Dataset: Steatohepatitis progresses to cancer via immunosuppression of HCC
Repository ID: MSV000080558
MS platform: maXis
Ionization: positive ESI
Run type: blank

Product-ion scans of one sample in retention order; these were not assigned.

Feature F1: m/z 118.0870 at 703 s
76.9336 42
118.0884 999

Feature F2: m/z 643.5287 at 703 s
93.9191 66
126.0212 34
134.0292 54
138.0633 68
157.1305 83
215.0157 59
215.1484 73
256.2381 44
262.2456 95
264.2730 54
293.2811 68
298.3135 51
313.2434 44
341.2962 46
348.2922 49
361.2827 56
362.2264 39
416.2640 71
496.3354 61
542.2302 64
622.6144 81
623.4575 49
623.6069 34
628.5945 42
634.9089 39
640.2986 66
640.4164 49
640.5236 190
640.5676 54
640.6331 85
640.9156 122
641.3548 54
641.4935 142
641.5426 107
641.6202 169
643.5291 999

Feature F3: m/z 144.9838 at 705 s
85.0445 120
117.9620 135
121.9672 999
123.9659 120
123.9788 110
131.9615 90
135.9892 146
144.9849 954

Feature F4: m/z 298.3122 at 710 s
83.0863 50
117.9595 31
130.1611 46
214.1030 42
214.1320 42
216.8067 33
229.1305 65
249.0767 37
258.0996 52
278.1576 52
298.3142 999

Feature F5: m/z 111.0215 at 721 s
78.9990 247
83.9984 141
88.0047 505
92.0059 176
97.0089 917
99.0087 241
100.0160 206
106.0160 999
109.0240 200
111.0237 182

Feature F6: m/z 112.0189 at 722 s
88.0066 282
89.0030 190
97.0114 999
98.0072 206
100.0108 331
101.0128 185
106.0128 717
107.0122 255
109.0201 657
109.9801 87
110.0167 472

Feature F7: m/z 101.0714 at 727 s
89.0013 81
101.0719 999

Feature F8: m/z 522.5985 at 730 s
182.9019 46
296.3403 31
421.0887 24
428.1516 42
449.2662 45
507.5010 24
520.0471 19
520.2768 22
520.5440 36
520.6003 93
522.6004 999

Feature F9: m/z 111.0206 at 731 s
78.9991 167
82.0630 167
88.0035 621
97.0119 723
98.0067 178
100.0130 513
101.0115 189
106.0159 999
109.0177 162

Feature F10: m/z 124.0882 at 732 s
83.0598 27
124.0880 999

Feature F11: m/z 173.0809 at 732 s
128.1128 157
130.0617 213
131.0667 130
173.0787 999

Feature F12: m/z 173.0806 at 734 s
129.0440 63
130.0601 172
131.0839 86
164.9752 172
173.0803 999

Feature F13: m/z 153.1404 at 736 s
110.0718 59
111.0830 62
153.1398 999

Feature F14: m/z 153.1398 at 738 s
111.0558 57
111.0917 47
137.0747 47
153.1408 999

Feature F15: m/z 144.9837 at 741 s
85.0348 111
103.0372 115
117.9594 136
117.9805 123
121.9662 948
123.9645 81
127.0398 187
131.9656 204
144.9855 999

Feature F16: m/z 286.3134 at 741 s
85.1016 93
100.1218 63
115.9641 51
118.9711 54
164.1197 93
171.0928 57
175.0219 33
211.8852 93
215.8829 45
217.0669 96
218.8865 102
220.8721 51
230.8611 54
232.8904 90
233.9010 114
235.9142 60
246.1302 96
256.1716 63
256.9001 84
261.9101 165
262.8970 48
263.8921 51
280.9041 60
284.2641 90
284.3354 42
286.3159 999

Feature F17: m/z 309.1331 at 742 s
95.0903 126
126.0475 55
158.0882 81
165.1626 90
166.1269 64
198.0848 84
251.1609 55
270.2749 61
284.1458 45
309.1346 999

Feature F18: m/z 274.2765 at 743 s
101.0703 118
214.1045 118
229.1473 44
233.1562 61
274.2740 999

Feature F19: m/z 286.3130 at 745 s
90.9730 56
97.0621 59
118.9714 62
123.1188 59
166.0994 98
186.1470 34
191.1164 65
194.8716 62
212.1053 68
215.8886 76
217.8826 51
222.8700 34
226.0912 107
230.8796 96
233.9024 166
235.9035 79
236.8959 73
238.8852 90
240.8779 56
243.8914 70
245.8871 146
261.8973 186
263.8854 79
279.9081 51
280.8952 68
284.2435 56
284.2976 59
286.3128 999

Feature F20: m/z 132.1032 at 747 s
86.0963 999
87.0975 21
132.1033 765

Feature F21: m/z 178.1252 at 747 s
118.9710 79
119.0504 180
135.9303 93
153.9397 62
160.0863 68
178.1235 999

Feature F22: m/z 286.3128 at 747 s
193.8725 102
194.0152 89
203.8960 102
211.8915 53
217.9037 57
220.8694 122
233.9010 146
240.2013 106
243.1535 81
251.9112 57
261.8967 118
262.8907 89
263.8980 89
284.3316 97
286.3146 999

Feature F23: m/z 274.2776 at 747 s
107.9677 84
154.1257 93
169.0880 88
194.9352 71
245.0808 84
248.0418 71
255.2548 62
274.2767 999

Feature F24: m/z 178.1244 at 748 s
96.0552 49
110.0671 106
119.0494 190
120.0849 57
137.1139 70
138.0580 33
151.1009 72
178.1273 999

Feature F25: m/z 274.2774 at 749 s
88.0758 171
109.0721 110
221.1972 79
229.1287 92
231.1180 53
233.1707 61
234.1602 57
257.2184 127
272.1937 75
274.2805 999

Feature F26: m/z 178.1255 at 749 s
124.0782 84
136.1059 78
137.0704 132
161.0783 90
173.9456 87
178.1246 999

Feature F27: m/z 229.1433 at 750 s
119.9625 118
145.9556 99
146.9572 80
147.0936 114
148.0837 85
149.0687 109
151.1544 284
157.9780 76
163.9714 66
172.0854 52
173.0738 137
184.9030 147
186.9691 95
205.9895 123
229.1434 999

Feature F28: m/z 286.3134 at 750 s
116.9721 44
117.9638 135
175.0801 143
210.1023 75
228.8970 63
243.8927 79
245.8759 115
256.8958 55
261.8939 194
262.8983 119
263.8861 83
268.2462 155
279.8952 71
281.8709 79
284.3340 95
286.3117 999

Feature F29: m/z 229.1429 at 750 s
84.0548 37
119.9762 35
142.9973 25
144.1044 27
148.0949 37
149.0667 40
163.9720 30
173.1058 27
182.1218 60
184.8934 37
186.0794 35
187.1005 54
188.9422 37
204.1408 25
211.1329 27
229.1433 999

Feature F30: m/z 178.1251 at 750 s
119.0463 75
125.0765 86
137.0813 86
138.1050 97
159.1383 82
164.0872 54
178.1258 999

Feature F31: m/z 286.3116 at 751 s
80.9442 51
175.1113 64
176.1255 64
193.1089 54
194.8515 33
210.8776 76
213.2334 33
230.8749 58
234.9033 64
235.8982 70
238.8773 73
245.8939 88
247.0847 100
257.2556 61
258.1246 70
261.8967 173
263.8950 67
264.1080 73
265.8873 54
279.9113 109
280.9053 67
281.8987 136
286.3144 999

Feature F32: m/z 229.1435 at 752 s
110.0714 110
145.9525 101
148.0891 230
168.9781 83
181.9801 92
184.8915 97
186.0912 129
186.9886 74
203.1179 152
209.8518 92
212.1222 78
213.1235 138
229.1434 999

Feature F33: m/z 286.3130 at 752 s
124.0875 65
156.0774 55
166.0997 103
189.1042 61
213.8784 55
218.9015 61
221.1908 87
233.9090 49
240.8748 58
243.8813 68
244.8827 65
256.8857 42
263.8896 239
268.2611 71
269.1900 91
279.9095 171
281.9105 97
284.2960 71
284.3280 100
286.3135 999

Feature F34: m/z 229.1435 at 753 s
135.9695 65
145.9203 76
146.0760 97
163.9730 79
164.9635 62
187.9875 50
189.0792 120
190.1086 59
201.2017 100
202.1203 50
211.1312 62
229.1444 999

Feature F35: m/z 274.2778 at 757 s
106.0858 174
232.1412 89
234.0485 89
274.2755 999

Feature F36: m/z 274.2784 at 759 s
135.0894 62
191.0801 65
215.0724 62
217.8956 73
234.1042 50
256.2649 50
257.2610 76
274.2774 999

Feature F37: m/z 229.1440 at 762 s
101.9623 68
118.9679 150
119.9742 153
127.1112 68
145.9522 65
148.0929 71
149.0580 53
160.0370 76
164.9749 53
167.0714 62
172.0870 73
182.9873 62
184.8864 65
194.0941 100
229.1423 999

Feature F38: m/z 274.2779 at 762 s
102.0918 91
125.9732 91
160.1385 100
167.0694 76
238.9311 79
256.2541 70
274.2759 999

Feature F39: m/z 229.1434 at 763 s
121.9726 120
142.9917 70
148.0952 78
158.1006 103
161.9741 72
172.0866 72
184.8894 45
189.1050 83
190.1138 64
197.0949 89
229.1444 999

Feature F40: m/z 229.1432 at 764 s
119.0635 74
119.9762 51
141.9877 54
142.1544 68
155.0669 74
173.0232 51
188.0826 56
190.1007 59
229.1450 999
